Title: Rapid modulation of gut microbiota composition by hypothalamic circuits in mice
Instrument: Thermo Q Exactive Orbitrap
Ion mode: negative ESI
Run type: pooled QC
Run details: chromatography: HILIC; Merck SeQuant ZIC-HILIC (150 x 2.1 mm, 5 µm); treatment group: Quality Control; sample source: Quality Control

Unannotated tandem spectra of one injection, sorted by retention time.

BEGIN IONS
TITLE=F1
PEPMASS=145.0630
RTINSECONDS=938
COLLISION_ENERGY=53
52.6805 99
71.1626 100
END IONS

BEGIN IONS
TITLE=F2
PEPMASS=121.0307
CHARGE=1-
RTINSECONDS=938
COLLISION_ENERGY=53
58.0472 43
90.9465 46
103.9701 52
121.0311 100
END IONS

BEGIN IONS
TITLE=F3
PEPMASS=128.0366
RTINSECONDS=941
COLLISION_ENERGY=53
54.0134 5
60.9735 5
65.0182 6
70.1032 5
72.9762 5
91.9885 9
91.9934 9
128.0367 100
END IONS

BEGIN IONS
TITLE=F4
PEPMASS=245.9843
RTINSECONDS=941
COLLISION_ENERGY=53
61.9883 100
75.9601 2
195.9033 2
211.0044 3
END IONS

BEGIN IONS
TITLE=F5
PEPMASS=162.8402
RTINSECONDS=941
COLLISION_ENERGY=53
61.9883 44
91.9930 75
131.0492 36
162.8402 100
END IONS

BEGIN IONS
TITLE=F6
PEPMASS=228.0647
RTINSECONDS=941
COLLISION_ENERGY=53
51.9512 12
78.9593 100
91.9904 27
212.0640 14
END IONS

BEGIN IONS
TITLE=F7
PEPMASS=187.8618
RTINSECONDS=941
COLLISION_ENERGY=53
59.3668 12
61.9882 100
69.1619 12
73.3675 12
141.8690 71
159.8801 42
END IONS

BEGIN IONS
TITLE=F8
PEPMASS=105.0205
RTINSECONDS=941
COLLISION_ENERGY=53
52.9742 25
59.0138 100
62.1372 28
105.0208 34
END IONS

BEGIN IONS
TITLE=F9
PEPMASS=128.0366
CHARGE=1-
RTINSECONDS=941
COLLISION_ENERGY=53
55.9000 31
84.9436 100
91.9912 53
97.9026 37
END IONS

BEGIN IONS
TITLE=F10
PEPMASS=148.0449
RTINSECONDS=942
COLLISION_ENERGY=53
50.0455 75
56.2789 81
56.6123 72
57.2698 73
64.2266 95
91.9915 90
108.7070 83
114.6518 100
END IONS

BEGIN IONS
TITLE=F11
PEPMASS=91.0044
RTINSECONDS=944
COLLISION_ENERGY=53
60.4956 89
67.5708 87
73.6773 95
80.1484 100
82.4951 94
END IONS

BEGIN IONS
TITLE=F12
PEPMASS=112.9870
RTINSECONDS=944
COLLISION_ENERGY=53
68.9958 100
112.9869 3
END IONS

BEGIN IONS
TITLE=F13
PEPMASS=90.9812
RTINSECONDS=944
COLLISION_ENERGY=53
52.6353 89
60.0132 95
71.8635 100
88.3479 94
END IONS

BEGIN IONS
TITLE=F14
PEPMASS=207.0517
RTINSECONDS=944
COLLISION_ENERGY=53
65.0976 62
75.9162 69
91.9894 100
131.1034 70
END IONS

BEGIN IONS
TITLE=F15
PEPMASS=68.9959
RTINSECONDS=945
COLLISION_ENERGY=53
56.0549 92
56.3457 99
56.5433 92
57.1992 82
61.6880 82
62.6723 100
END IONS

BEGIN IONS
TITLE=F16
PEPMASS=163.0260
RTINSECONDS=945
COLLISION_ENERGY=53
61.9884 100
74.8943 65
91.9926 96
138.0562 88
END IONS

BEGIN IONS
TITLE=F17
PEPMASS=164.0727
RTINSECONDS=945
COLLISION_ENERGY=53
52.0388 79
54.2261 74
60.6681 68
61.8607 75
66.0425 76
70.7299 80
71.3893 100
72.7036 80
79.6455 72
85.7742 80
91.9891 94
END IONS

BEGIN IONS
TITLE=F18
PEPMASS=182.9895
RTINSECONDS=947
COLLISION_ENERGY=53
68.9958 100
112.9871 24
END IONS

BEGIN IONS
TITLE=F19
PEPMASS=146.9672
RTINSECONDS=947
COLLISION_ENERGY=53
61.9883 100
END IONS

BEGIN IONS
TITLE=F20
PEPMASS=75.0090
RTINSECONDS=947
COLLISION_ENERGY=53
56.3959 14
61.2249 15
71.4665 13
75.0092 100
END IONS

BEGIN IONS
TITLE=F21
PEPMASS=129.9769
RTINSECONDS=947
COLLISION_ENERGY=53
58.0800 8
61.9883 100
END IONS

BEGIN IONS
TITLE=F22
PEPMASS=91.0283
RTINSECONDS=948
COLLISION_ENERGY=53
57.9719 90
87.3784 100
END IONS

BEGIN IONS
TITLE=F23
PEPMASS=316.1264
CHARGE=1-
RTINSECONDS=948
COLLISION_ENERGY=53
61.9883 100
62.0582 29
64.8882 30
84.0488 30
91.9929 92
110.0735 31
117.8748 35
131.1443 32
164.0591 33
195.1106 42
END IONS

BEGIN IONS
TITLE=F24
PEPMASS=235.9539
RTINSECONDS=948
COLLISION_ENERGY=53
61.9884 100
74.8207 16
101.3017 17
118.4368 17
169.1988 19
END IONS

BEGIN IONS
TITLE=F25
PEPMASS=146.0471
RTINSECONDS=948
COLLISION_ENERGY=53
51.9035 78
52.0356 88
56.9863 78
61.9883 100
135.9558 96
END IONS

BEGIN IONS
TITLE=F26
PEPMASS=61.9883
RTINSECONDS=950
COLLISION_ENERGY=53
61.9884 100
END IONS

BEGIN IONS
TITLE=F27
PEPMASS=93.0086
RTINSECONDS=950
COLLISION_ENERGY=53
54.7626 79
65.3098 100
END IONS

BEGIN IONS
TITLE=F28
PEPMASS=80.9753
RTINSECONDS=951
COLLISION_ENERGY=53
66.9123 100
END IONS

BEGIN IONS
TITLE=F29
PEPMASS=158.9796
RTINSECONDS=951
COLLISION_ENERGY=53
53.9037 24
102.9898 100
130.9849 66
151.0569 31
END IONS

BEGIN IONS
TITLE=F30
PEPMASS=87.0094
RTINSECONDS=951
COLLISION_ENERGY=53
50.0637 89
55.3868 86
60.6104 100
63.0613 91
66.3918 92
END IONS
